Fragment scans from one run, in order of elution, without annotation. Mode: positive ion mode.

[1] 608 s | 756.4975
87.044 20,
200.121 4,
203.131 2,
284.812 3,
734.003 4,
756.497 100

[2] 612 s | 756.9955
87.044 32,
756.997 100

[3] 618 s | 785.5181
81.032 3,
87.044 15,
200.123 5,
203.126 9,
261.172 4,
341.197 3,
475.284 4,
782.188 3,
782.872 3,
783.181 3,
783.537 5,
785.515 100

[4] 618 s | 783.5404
87.045 100,
117.090 14,
175.132 11,
203.126 30,
261.171 13,
359.076 10,
781.190 28,
783.542 17

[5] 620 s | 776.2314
149.045 10,
167.056 8,
223.063 32,
224.064 8,
225.043 10,
266.997 8,
281.052 12,
285.007 17,
297.081 10,
299.062 42,
300.064 10,
301.059 8,
341.019 13,
343.017 5,
355.070 100,
356.071 29,
357.068 26,
359.030 36,
360.030 11,
361.027 6,
371.102 32,
372.103 14,
373.101 8,
429.087 23,
430.088 10,
431.088 5,
445.118 12,
446.121 7

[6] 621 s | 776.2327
149.046 12,
167.055 6,
223.064 34,
224.066 6,
225.046 10,
266.999 9,
281.051 11,
282.054 6,
285.010 18,
297.085 12,
299.062 44,
300.064 14,
301.060 7,
341.018 11,
342.018 7,
355.070 100,
356.072 27,
357.069 20,
359.026 27,
360.028 8,
371.101 29,
372.105 14,
373.097 6,
415.042 7,
416.045 6,
429.087 21,
430.092 12,
445.117 6

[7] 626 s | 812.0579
87.044 100,
145.085 17,
175.132 13,
200.120 21,
203.129 33,
261.173 22,
284.819 13,
319.210 18

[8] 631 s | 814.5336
87.044 23,
107.968 6,
200.122 8,
203.127 14,
814.539 100

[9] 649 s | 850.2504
73.048 7,
149.045 7,
167.058 6,
223.062 18,
225.052 7,
281.052 14,
285.011 18,
287.006 5,
297.083 12,
298.087 5,
299.062 33,
341.019 9,
355.069 100,
356.070 32,
357.068 23,
358.067 7,
359.028 39,
360.027 13,
361.030 6,
371.099 43,
372.102 14,
373.090 10,
415.047 5,
429.089 28,
430.091 9,
431.078 5,
445.121 14,
446.117 7

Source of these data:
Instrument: maXis
Sample: method: C18 reversed-phase UHPLC, positive mode, maXis Impact; run type: blank
Project: SEED - Role of type I and type II natural killer T (NKT) cells in NASH (Non-alcoholic steatohepatitis)
Tags: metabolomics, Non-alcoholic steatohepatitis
